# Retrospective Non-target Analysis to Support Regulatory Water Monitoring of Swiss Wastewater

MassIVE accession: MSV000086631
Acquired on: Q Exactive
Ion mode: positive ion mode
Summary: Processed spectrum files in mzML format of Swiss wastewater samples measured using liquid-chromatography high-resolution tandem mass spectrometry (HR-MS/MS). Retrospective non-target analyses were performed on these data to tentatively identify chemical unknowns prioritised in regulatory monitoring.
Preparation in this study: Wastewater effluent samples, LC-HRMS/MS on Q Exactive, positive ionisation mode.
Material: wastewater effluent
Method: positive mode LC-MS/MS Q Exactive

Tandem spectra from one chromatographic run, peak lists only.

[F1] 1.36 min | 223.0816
m/z 59.0496 (10)
m/z 135.0453 (7)
m/z 149.0239 (100)
m/z 179.1268 (11)

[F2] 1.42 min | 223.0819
m/z 91.0746 (8)
m/z 133.9963 (7)
m/z 149.0237 (100)

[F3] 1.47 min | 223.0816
m/z 71.9603 (8)
m/z 120.0528 (11)
m/z 149.0238 (100)
m/z 176.9389 (11)

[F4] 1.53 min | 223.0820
m/z 57.9919 (6)
m/z 58.0655 (10)
m/z 83.9668 (7)
m/z 91.9538 (6)
m/z 149.0238 (100)

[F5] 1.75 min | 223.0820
m/z 51.0394 (7)
m/z 59.9683 (6)
m/z 119.0493 (7)
m/z 120.0527 (8)
m/z 149.0238 (100)
m/z 187.9126 (8)
m/z 194.9246 (9)
m/z 221.0307 (10)

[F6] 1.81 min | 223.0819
m/z 57.0248 (6)
m/z 58.0657 (9)
m/z 118.9199 (7)
m/z 132.1432 (7)
m/z 149.0237 (100)
m/z 149.0590 (7)
m/z 152.9944 (7)
m/z 162.1506 (8)
m/z 176.9397 (7)
m/z 187.0762 (8)

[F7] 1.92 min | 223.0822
m/z 120.0527 (10)
m/z 133.1152 (8)
m/z 149.0240 (100)
m/z 149.0602 (8)
m/z 179.1259 (11)

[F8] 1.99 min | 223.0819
m/z 50.0332 (7)
m/z 57.8555 (6)
m/z 63.2770 (7)
m/z 64.8652 (6)
m/z 77.3693 (7)
m/z 140.3999 (7)
m/z 144.3564 (7)
m/z 149.0239 (100)

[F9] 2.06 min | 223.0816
m/z 50.0597 (5)
m/z 58.0655 (7)
m/z 117.9956 (7)
m/z 120.0528 (12)
m/z 149.0237 (100)
m/z 163.0390 (9)
m/z 177.0555 (8)
m/z 183.9045 (7)

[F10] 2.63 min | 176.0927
m/z 84.9600 (100)
m/z 90.9769 (13)
m/z 102.9706 (17)
m/z 107.9671 (58)
m/z 120.9811 (5)
m/z 125.9867 (8)
m/z 130.0173 (9)
m/z 143.9973 (7)
m/z 158.0666 (4)
m/z 161.9620 (7)
m/z 176.0921 (5)

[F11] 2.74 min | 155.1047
m/z 58.9538 (14)
m/z 80.9481 (14)
m/z 84.9600 (21)
m/z 86.9560 (24)
m/z 86.9640 (15)
m/z 90.9798 (18)
m/z 96.9281 (21)
m/z 96.9575 (12)
m/z 102.9707 (4)
m/z 104.0196 (11)
m/z 104.9666 (5)
m/z 108.9905 (100)
m/z 114.0039 (6)
m/z 122.9945 (4)
m/z 123.0060 (4)
m/z 127.0011 (54)
m/z 132.0147 (19)
m/z 137.0100 (9)

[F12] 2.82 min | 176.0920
m/z 84.9600 (100)
m/z 90.9769 (19)
m/z 102.9706 (14)
m/z 107.9672 (87)
m/z 120.9813 (5)
m/z 125.9867 (9)
m/z 130.0172 (7)
m/z 143.9971 (8)
m/z 176.0923 (22)

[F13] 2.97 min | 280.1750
m/z 62.9819 (10)
m/z 80.9481 (51)
m/z 84.9600 (53)
m/z 96.9222 (11)
m/z 102.9707 (12)
m/z 107.9672 (19)
m/z 126.0779 (11)
m/z 128.9540 (8)
m/z 149.0238 (98)
m/z 150.0271 (100)
m/z 164.9211 (9)
m/z 176.9390 (8)
m/z 189.9583 (7)
m/z 221.9243 (9)
m/z 232.9294 (11)
m/z 233.9395 (18)
m/z 239.9342 (12)
m/z 251.9517 (31)

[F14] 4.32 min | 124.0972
m/z 56.9652 (7)
m/z 81.9633 (85)
m/z 84.9600 (100)
m/z 102.9705 (18)
m/z 108.0447 (4)
m/z 120.9812 (5)

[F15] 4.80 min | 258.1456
m/z 62.8930 (5)
m/z 104.1075 (6)
m/z 119.8946 (6)
m/z 138.0564 (6)
m/z 144.8890 (6)
m/z 157.0799 (6)
m/z 169.0808 (7)
m/z 183.1127 (11)
m/z 197.0927 (14)
m/z 258.1466 (100)

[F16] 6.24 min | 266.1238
m/z 104.1072 (7)
m/z 119.0135 (3)
m/z 186.1033 (100)
m/z 221.0674 (10)
m/z 248.0923 (6)
m/z 249.0620 (11)

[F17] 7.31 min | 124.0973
m/z 81.9633 (100)
m/z 84.9600 (6)

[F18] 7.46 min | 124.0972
m/z 81.9632 (100)
m/z 84.9599 (7)

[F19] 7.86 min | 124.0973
m/z 81.9633 (100)
m/z 84.9599 (7)

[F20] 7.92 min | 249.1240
m/z 59.0495 (13)
m/z 95.0493 (3)
m/z 98.9845 (100)

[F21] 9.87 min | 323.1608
m/z 83.0605 (78)
m/z 83.9779 (46)
m/z 86.0966 (55)
m/z 89.0600 (43)
m/z 91.0244 (37)
m/z 91.0544 (100)
m/z 96.0686 (53)
m/z 97.0660 (49)
m/z 125.9126 (37)
m/z 301.0166 (40)

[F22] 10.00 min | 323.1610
m/z 62.0602 (38)
m/z 66.9486 (47)
m/z 77.8808 (45)
m/z 80.9477 (53)
m/z 83.0607 (97)
m/z 86.0966 (100)
m/z 91.0545 (92)
m/z 96.0685 (86)
m/z 123.0912 (45)
m/z 128.9539 (57)
m/z 175.0640 (48)
m/z 233.1648 (74)

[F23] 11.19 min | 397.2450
m/z 52.9488 (26)
m/z 58.0653 (51)
m/z 83.0604 (87)
m/z 96.0686 (100)
m/z 102.0916 (41)
m/z 103.0393 (88)
m/z 149.0603 (93)

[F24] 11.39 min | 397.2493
m/z 80.9481 (57)
m/z 83.0606 (100)
m/z 90.9768 (36)
m/z 96.0686 (96)
m/z 102.0913 (35)
m/z 149.0603 (92)

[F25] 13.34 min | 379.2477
m/z 58.0655 (39)
m/z 80.9481 (34)
m/z 83.0605 (66)
m/z 84.0813 (28)
m/z 90.9762 (30)
m/z 95.0863 (33)
m/z 96.0687 (36)
m/z 98.0602 (100)
m/z 149.0602 (85)
m/z 150.0631 (40)
m/z 166.9126 (25)
m/z 229.0449 (45)
m/z 289.7005 (33)

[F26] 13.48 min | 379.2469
m/z 57.0699 (28)
m/z 58.0654 (32)
m/z 80.9481 (63)
m/z 83.0606 (95)
m/z 84.0812 (33)
m/z 90.9772 (46)
m/z 97.0924 (27)
m/z 98.0604 (100)
m/z 149.0605 (74)
m/z 159.1195 (26)
m/z 229.0453 (27)
m/z 264.1389 (37)

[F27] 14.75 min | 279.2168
m/z 57.0702 (6)
m/z 149.0238 (100)
m/z 201.0466 (3)
m/z 219.0574 (31)

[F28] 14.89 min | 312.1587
m/z 57.0703 (94)
m/z 60.0447 (100)
m/z 64.9465 (50)
m/z 81.0698 (88)
m/z 83.0855 (84)
m/z 95.0860 (76)
m/z 107.0851 (67)
m/z 109.1006 (59)
m/z 121.1014 (78)
m/z 258.7842 (67)
m/z 312.1628 (74)

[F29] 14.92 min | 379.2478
m/z 62.9821 (46)
m/z 69.0700 (34)
m/z 80.9484 (41)
m/z 81.0702 (52)
m/z 83.0606 (85)
m/z 89.0598 (41)
m/z 95.0859 (57)
m/z 96.0685 (58)
m/z 98.0603 (100)
m/z 121.0655 (42)
m/z 129.0528 (34)
m/z 133.0652 (63)
m/z 139.0869 (32)
m/z 147.0809 (31)
m/z 149.0600 (97)
m/z 180.1844 (44)
m/z 229.0453 (35)
m/z 379.2468 (46)

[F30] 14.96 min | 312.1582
m/z 57.0702 (56)
m/z 60.0447 (100)
m/z 71.0859 (52)
m/z 80.9481 (52)
m/z 95.0859 (62)
m/z 113.0500 (39)
m/z 126.1521 (42)
m/z 188.9725 (44)
m/z 201.1143 (54)
m/z 214.2171 (50)
m/z 279.7405 (47)
m/z 301.3551 (43)

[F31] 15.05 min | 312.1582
m/z 58.0651 (30)
m/z 58.0676 (27)
m/z 60.0447 (100)
m/z 68.9997 (29)
m/z 71.0857 (34)
m/z 75.0784 (26)
m/z 80.9479 (36)
m/z 83.0849 (26)
m/z 93.0699 (48)
m/z 95.0856 (37)
m/z 105.0701 (31)
m/z 107.0858 (40)
m/z 109.1017 (37)
m/z 135.1173 (33)
m/z 262.7732 (32)
m/z 312.1624 (42)

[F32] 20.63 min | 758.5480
m/z 73.0471 (28)
m/z 80.9481 (15)
m/z 91.0577 (91)
m/z 105.0729 (7)
m/z 149.0455 (36)
m/z 149.0594 (7)
m/z 167.0560 (56)
m/z 184.0742 (21)
m/z 221.0851 (16)
m/z 225.0442 (30)
m/z 239.0956 (30)
m/z 281.0506 (11)
m/z 285.0099 (20)
m/z 299.0622 (100)
m/z 342.9961 (7)
m/z 344.9773 (27)
m/z 355.0721 (8)
m/z 359.0292 (41)
